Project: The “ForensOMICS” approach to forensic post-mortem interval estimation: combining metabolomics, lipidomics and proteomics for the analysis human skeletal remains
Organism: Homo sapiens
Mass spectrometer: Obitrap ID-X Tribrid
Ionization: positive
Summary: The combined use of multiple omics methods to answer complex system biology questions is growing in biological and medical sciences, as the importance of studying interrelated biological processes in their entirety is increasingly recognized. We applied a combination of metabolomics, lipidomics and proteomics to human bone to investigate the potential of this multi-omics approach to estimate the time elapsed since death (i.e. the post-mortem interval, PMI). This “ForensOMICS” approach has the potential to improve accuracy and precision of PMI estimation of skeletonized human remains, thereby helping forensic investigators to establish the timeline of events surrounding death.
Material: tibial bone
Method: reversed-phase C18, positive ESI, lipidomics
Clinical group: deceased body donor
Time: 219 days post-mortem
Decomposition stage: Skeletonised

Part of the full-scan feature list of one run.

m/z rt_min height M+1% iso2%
799.5591 4.24 8.5e5 92 -
584.4746 4.24 7.9e5 43 -
992.7474 4.24 7.9e5 57 -
1036.7736 4.24 7.6e5 46 20
1124.8262 4.24 7.5e5 61 19
880.1157 4.24 7.2e5 61 -
776.5749 4.24 7.1e5 - -
628.5011 4.24 7.0e5 - -
1080.7999 4.24 7.0e5 62 -
734.5234 4.24 6.7e5 - -
948.7208 4.24 6.5e5 67 -
904.6950 4.24 6.5e5 56 -
1168.8520 4.24 6.5e5 52 -
822.0743 4.24 6.3e5 - -
1017.6448 4.24 6.3e5 70 -
1050.7032 4.24 6.3e5 55 -
860.6682 4.24 6.2e5 56 -
1013.6108 4.24 6.2e5 66 -
747.5687 4.24 6.1e5 23 -
645.4995 4.24 6.0e5 26 -
865.5980 4.24 5.9e5 81 -
816.6422 4.24 5.8e5 - -
836.5910 4.24 5.8e5 53 -
1008.7422 4.24 5.6e5 49 -
756.5362 4.24 5.6e5 - -
878.6429 4.24 5.5e5 - -
820.6009 4.24 5.5e5 - -
712.5874 4.24 5.4e5 - -
901.6270 4.24 5.4e5 47 -
843.5851 4.24 5.3e5 - -
767.6451 4.24 5.2e5 27 -
642.4775 4.24 5.0e5 36 -
876.6633 4.24 5.0e5 - -
741.6214 4.24 4.9e5 - -
1096.7947 4.24 4.8e5 57 -
689.5262 4.24 4.7e5 - -
1052.7682 4.24 4.7e5 66 -
1140.8213 4.24 4.5e5 69 -
920.6894 4.24 4.5e5 - -
964.7161 4.24 4.5e5 - -
554.4643 4.24 4.4e5 54 -
1062.7027 4.24 4.3e5 75 -
541.4197 4.24 4.2e5 - -
760.5802 4.24 4.1e5 43 -
664.4627 4.24 4.1e5 27 -
598.4894 4.24 4.0e5 47 -
1000.6880 4.24 3.9e5 - -
788.6112 4.24 3.9e5 54 -
1184.8476 4.24 3.7e5 83 -
673.4963 4.24 3.7e5 48 -
436.3648 4.24 3.5e5 - -
665.5518 4.24 3.4e5 - -
760.5433 4.24 3.4e5 - -
510.0351 4.24 3.4e5 - -
598.4538 4.24 3.3e5 - -
771.0532 4.24 3.3e5 - -
761.5480 4.24 3.2e5 - -
1115.8069 4.24 3.2e5 - -
744.5855 4.24 3.1e5 - -
922.6699 4.24 3.0e5 - -
572.4664 4.24 2.9e5 - -
702.5026 4.24 2.8e5 - -
979.7084 4.24 2.8e5 - -
616.4915 4.24 2.7e5 - -
668.9859 4.24 2.7e5 - -
923.6391 4.24 2.7e5 161 -
946.1551 4.24 2.6e5 64 -
864.6270 4.24 2.6e5 - -
598.0875 4.24 2.6e5 - -
568.4434 4.24 2.6e5 - -
1027.6293 4.24 2.6e5 66 -
887.6120 4.24 2.5e5 121 -
700.5585 4.24 2.4e5 - -
739.5383 4.24 2.4e5 56 -
804.5688 4.24 2.4e5 - -
746.5283 4.24 2.4e5 - -
673.5307 4.24 2.4e5 - -
542.4268 4.24 2.4e5 - -
1079.6813 4.24 2.4e5 90 -
656.5326 4.24 2.4e5 - -
773.6188 4.24 2.3e5 - -
524.4540 4.24 2.3e5 - -
686.5069 4.24 2.2e5 - -
448.8410 4.24 2.1e5 - -
680.8084 4.24 2.1e5 - -
630.4782 4.24 2.1e5 - -
776.6268 4.24 2.1e5 - -
833.6408 4.24 2.1e5 - -
1070.7494 4.24 2.0e5 - -
1039.6277 4.24 2.0e5 80 -
524.4332 4.24 2.0e5 - -
966.6981 4.24 1.9e5 - -
758.5954 4.24 1.9e5 - -
487.3625 4.25 2.5e5 - -
473.3468 4.25 2.1e5 - -
624.9585 4.25 2.0e5 - -
378.3597 4.26 8.2e5 - -
569.0705 4.26 2.4e5 - -
637.1164 4.26 2.1e5 - -
596.2244 4.27 4.9e5 52 47
716.5463 4.27 4.4e5 - -
800.5625 4.27 4.0e5 - -
550.4206 4.27 3.9e5 - -
597.7529 4.27 2.7e5 - -
629.5044 4.27 2.7e5 - -
1092.7317 4.27 2.6e5 - -
612.7626 4.27 2.4e5 - -
665.7982 4.27 2.1e5 - -
578.7489 4.27 2.0e5 - -
808.2632 4.27 2.0e5 - -
990.1832 4.27 1.9e5 - -
1170.8598 4.27 1.9e5 - -
819.6468 4.27 1.8e5 - -
552.4849 4.28 4.9e5 53 -
565.4590 4.29 8.1e5 36 -
502.3907 4.29 5.7e5 28 -
524.7103 4.29 4.7e5 - -
624.2557 4.29 2.9e5 46 -
436.4013 4.29 2.8e5 - -
506.3944 4.29 2.0e5 - -
596.5263 4.30 3.5e5 - -
510.3675 4.30 2.7e5 - -
539.7199 4.30 2.1e5 - -
741.5519 4.34 5.4e5 47 -
792.6590 4.34 4.3e5 58 -
583.4119 4.34 3.0e5 - -
801.5543 4.34 2.3e5 - -
829.5856 4.34 1.8e5 - -
594.5108 4.35 1.0e6 46 18
844.5887 4.35 2.5e5 - -
710.4965 4.35 1.9e5 - -
510.4381 4.37 1.0e6 35 -
554.4643 4.37 7.0e5 - -
923.6396 4.37 3.7e5 - -
717.5227 4.37 3.6e5 40 -
642.5166 4.37 3.2e5 - -
480.4278 4.37 3.2e5 - -
945.6541 4.37 3.0e5 - -
627.1040 4.37 2.3e5 - -
612.4700 4.37 2.1e5 - -
695.5116 4.37 2.1e5 - -
599.4929 4.37 1.9e5 - -
577.4840 4.38 1.9e5 - -
865.5985 4.43 4.1e5 - -
485.3598 4.44 3.0e5 - -
508.4588 4.44 3.0e5 44 -
1006.6482 4.44 2.3e5 - -
642.1141 4.44 2.1e5 97 -
1005.6480 4.48 2.4e5 - -
674.0009 4.48 2.0e5 - -
1050.7027 4.50 1.9e5 - -
447.3488 4.51 3.8e5 - -
681.5448 4.51 1.9e5 - -
924.6435 4.52 1.9e5 - -
492.4068 4.53 3.1e5 - -
364.3436 4.54 5.0e5 - -
464.3752 4.54 4.8e5 32 -
651.1232 4.54 3.4e5 - -
1092.7321 4.54 2.1e5 - -
1070.7507 4.54 2.1e5 - -
1115.8071 4.54 2.0e5 73 -
550.3495 4.55 7.5e5 33 -
575.4147 4.55 2.4e5 - -
505.2919 4.56 2.0e5 - -
464.4326 4.60 2.1e5 - -
650.5141 4.61 1.9e5 - -
1037.7777 4.64 3.6e5 - -
353.3905 4.64 2.1e5 - -
1036.7745 4.68 6.6e5 - -
519.3799 4.68 3.9e5 - -
473.4123 4.68 3.8e5 43 -
502.4639 4.68 3.7e5 37 -
991.7188 4.68 2.4e5 - -
965.7145 4.68 2.4e5 - -
539.7201 4.68 2.2e5 - -
744.5855 4.68 2.1e5 - -
695.5125 4.68 1.9e5 51 -
470.8537 4.71 2.1e5 - -
463.3448 4.71 1.9e5 - -
418.8817 4.71 1.8e5 - -
474.4324 4.73 9.3e5 34 -
1096.7953 4.73 2.7e5 - -
1090.7548 4.74 4.7e5 72 -
1019.6812 4.77 9.4e5 67 24
1067.6792 4.77 9.0e5 76 -
1064.7379 4.77 7.8e5 69 27
1045.6967 4.77 6.0e5 61 30
516.4792 4.77 4.5e5 40 -
1013.6997 4.77 1.8e5 86 -
1053.6595 4.77 2.1e5 83 -
707.4936 4.78 1.8e5 - -
531.3884 4.79 3.7e5 - -
575.4144 4.79 2.9e5 - -
561.3990 4.79 2.6e5 - -
517.3727 4.79 2.5e5 - -
516.4065 4.79 2.2e5 43 -
663.4652 4.79 2.2e5 - -
1084.7652 4.80 8.7e5 84 26
487.3625 4.80 3.9e5 - -
546.4897 4.80 3.4e5 - -
619.4406 4.80 2.8e5 - -
590.4830 4.80 2.8e5 43 -
473.3464 4.80 2.5e5 - -
1108.7531 4.80 1.8e5 - -
522.4896 4.82 2.2e5 - -
550.4634 4.83 9.9e5 43 -
1129.8230 4.83 9.4e5 70 -
1106.7474 4.83 8.9e5 74 -
536.5052 4.83 8.1e5 35 -
443.3375 4.83 4.5e5 - -
805.5736 4.83 3.2e5 - -
510.4895 4.83 2.8e5 - -
622.5419 4.83 2.8e5 - -
429.3205 4.83 2.4e5 - -
750.6124 4.83 2.3e5 46 -
1132.7618 4.83 2.0e5 - -
534.4897 4.83 2.0e5 - -
1110.7797 4.83 1.8e5 54 -
1115.6785 4.87 4.8e5 58 -
786.6261 4.87 3.1e5 - -
1089.6629 4.88 7.7e5 61 22
738.6113 4.88 6.0e5 48 -
778.6435 4.88 4.8e5 50 -
472.4166 4.88 4.7e5 - -
1138.7556 4.88 4.7e5 52 -
1112.7385 4.88 4.2e5 81 -
562.4032 4.88 3.8e5 - -
524.4171 4.88 3.4e5 - -
1140.8216 4.88 3.3e5 - -
757.0380 4.88 3.3e5 - -
1184.8470 4.88 3.2e5 - -
946.1555 4.88 2.9e5 66 -
407.3382 4.88 2.7e5 - -
1097.7980 4.88 2.2e5 - -
499.3755 4.88 2.0e5 - -
523.4737 4.88 2.0e5 - -
1126.8326 4.88 1.9e5 - -
779.0503 4.88 1.9e5 - -
708.4922 4.88 1.8e5 - -
602.9454 4.88 1.8e5 - -
1093.6965 4.90 2.8e5 98 -
766.6354 4.91 1.9e5 - -
431.3535 4.92 5.9e5 39 -
736.5964 4.92 3.6e5 69 -
719.5696 4.93 3.4e5 50 -
1078.7540 4.95 4.3e5 - -
1060.7153 4.95 4.2e5 - -
527.5162 4.95 2.0e5 - -
1033.6972 4.99 1.0e6 77 25
1055.6782 4.99 5.2e5 64 19
491.8776 4.99 5.2e5 - -
1059.7124 4.99 4.8e5 - -
1079.7578 4.99 4.3e5 - -
1046.6815 4.99 4.1e5 25 -
1019.6614 4.99 3.8e5 79 -
460.3629 4.99 3.7e5 - -
1104.7702 4.99 3.1e5 73 -
1091.7376 4.99 3.0e5 - -
583.7463 4.99 2.8e5 - -
1090.7353 4.99 2.7e5 - -
516.4791 4.99 2.7e5 - -
744.5621 4.99 2.6e5 57 -
463.3802 4.99 2.5e5 - -
705.5155 4.99 2.2e5 - -
613.0968 4.99 2.1e5 - -
718.0272 4.99 1.9e5 - -
461.3659 4.99 1.9e5 - -
509.7005 5.00 3.4e5 - -
379.3631 5.00 2.6e5 - -
666.4687 5.00 2.1e5 - -
656.4557 5.00 1.9e5 - -
642.5168 5.01 2.2e5 - -
563.7392 5.03 3.8e5 - -
1006.7302 5.03 2.2e5 - -
554.5161 5.03 2.1e5 - -
589.5686 5.03 2.1e5 - -
471.4539 5.03 2.1e5 - -
608.1006 5.03 1.9e5 - -
980.7145 5.08 1.9e5 - -
391.3020 5.09 2.1e5 - -
622.5421 5.10 5.5e5 35 -
1081.6964 5.16 7.8e5 71 26
707.5700 5.16 6.5e5 45 -
724.5968 5.16 4.8e5 51 -
1107.7129 5.16 3.2e5 84 45
1103.6791 5.16 2.8e5 76 -
1126.7542 5.16 2.6e5 77 -
651.7914 5.16 1.8e5 - -
518.4220 5.17 3.9e5 36 -
755.5679 5.17 3.5e5 53 -
806.6750 5.17 2.5e5 60 -
367.4064 5.19 2.6e5 - -
1050.7923 5.24 8.1e5 54 -
1027.7162 5.24 5.7e5 66 -
1022.7608 5.24 2.5e5 66 -
626.5199 5.24 2.0e5 - -
641.5466 5.24 2.0e5 48 -
878.2838 5.25 8.7e5 79 61
979.7186 5.25 7.0e5 - -
1024.7754 5.25 5.8e5 57 -
554.4640 5.25 5.0e5 - -
625.5165 5.25 2.8e5 - -
524.4537 5.25 2.6e5 - -
646.5038 5.25 2.4e5 - -
539.4797 5.25 2.0e5 - -
981.7238 5.25 1.8e5 - -
583.7457 5.25 1.8e5 - -
579.4539 5.26 2.4e5 37 -
1001.7007 5.28 3.9e5 58 -
551.4225 5.28 3.3e5 37 -
556.3777 5.28 2.0e5 - -
980.7211 5.29 4.4e5 - -
670.2436 5.29 4.2e5 60 45
1047.7119 5.29 3.5e5 89 -
698.2751 5.30 2.1e5 - -
419.3539 5.31 3.1e5 - -
776.6279 5.31 2.1e5 - -
1033.6769 5.32 5.0e5 60 22
804.6592 5.32 4.7e5 61 -
1078.7344 5.32 3.0e5 - -
393.3173 5.32 2.0e5 - -
717.5230 5.37 3.3e5 56 -
607.7655 5.37 3.1e5 - -
511.4415 5.37 2.5e5 - -
743.5680 5.37 2.1e5 - -
721.5857 5.38 9.3e5 52 -
738.6123 5.38 7.7e5 51 20
769.5840 5.38 4.2e5 - -
887.6109 5.38 3.4e5 - -
735.0247 5.38 3.2e5 - -
585.4430 5.38 3.2e5 - -
583.5214 5.38 2.4e5 43 -
768.6766 5.38 2.4e5 50 -
568.4435 5.38 2.2e5 - -
823.0777 5.38 2.2e5 - -
820.6904 5.39 2.8e5 64 -
698.5700 5.41 2.7e5 - -
525.0449 5.41 2.1e5 - -
701.5613 5.42 6.4e5 29 -
1096.7164 5.44 2.0e5 - -
770.5874 5.44 1.8e5 - -
604.5065 5.45 5.9e5 49 -
705.5557 5.45 4.3e5 43 -
924.1422 5.51 4.5e5 - -
1095.7129 5.51 3.0e5 - -
837.0929 5.51 2.9e5 - -
562.4844 5.51 2.5e5 - -
531.3887 5.51 1.9e5 - -
510.4382 5.52 8.8e5 - -
821.5722 5.52 8.2e5 - -
1168.8525 5.52 5.7e5 66 -
915.7434 5.52 5.6e5 49 -
901.6277 5.52 5.5e5 93 -
771.0536 5.52 5.2e5 - -
1052.7690 5.52 5.0e5 - -
673.4966 5.52 5.0e5 - -
920.6897 5.52 4.8e5 - -
562.5209 5.52 4.6e5 49 -
791.5952 5.52 4.3e5 - -
622.4412 5.52 4.1e5 - -
993.7508 5.52 3.9e5 - -
887.6114 5.52 3.8e5 81 -
541.4520 5.52 3.6e5 - -
761.5488 5.52 3.4e5 - -
835.6219 5.52 3.4e5 - -
773.6190 5.52 3.2e5 - -
598.4904 5.52 3.2e5 - -
922.6697 5.52 2.9e5 - -
646.9724 5.52 2.9e5 - -
739.5389 5.52 2.8e5 - -
1097.7990 5.52 2.8e5 - -
436.4013 5.52 2.8e5 - -
392.3756 5.52 2.7e5 - -
569.0710 5.52 2.6e5 - -
612.5057 5.52 2.6e5 - -
866.6012 5.52 2.6e5 - -
744.6522 5.52 2.6e5 - -
686.1843 5.52 2.5e5 - -
730.5364 5.52 2.5e5 63 -
665.7991 5.52 2.5e5 108 -
946.6584 5.52 2.3e5 - -
909.6242 5.52 2.1e5 96 -
805.5748 5.52 2.1e5 - -
686.5428 5.52 2.1e5 - -
487.3624 5.52 2.0e5 - -
931.6373 5.52 1.9e5 - -
848.6330 5.52 1.9e5 - -
641.5481 5.53 9.5e5 41 -
583.4121 5.53 5.2e5 - -
622.7755 5.53 1.9e5 - -
627.4384 5.56 2.4e5 - -
504.4431 5.57 8.7e5 42 -
906.7566 5.57 5.9e5 55 -
818.6751 5.57 5.6e5 54 -
790.6424 5.57 2.8e5 - -
519.4539 5.57 2.2e5 - -
414.4324 5.58 2.0e5 - -
1124.8261 5.63 8.6e5 - -
822.0738 5.63 8.0e5 - -
820.6006 5.63 5.7e5 27 -
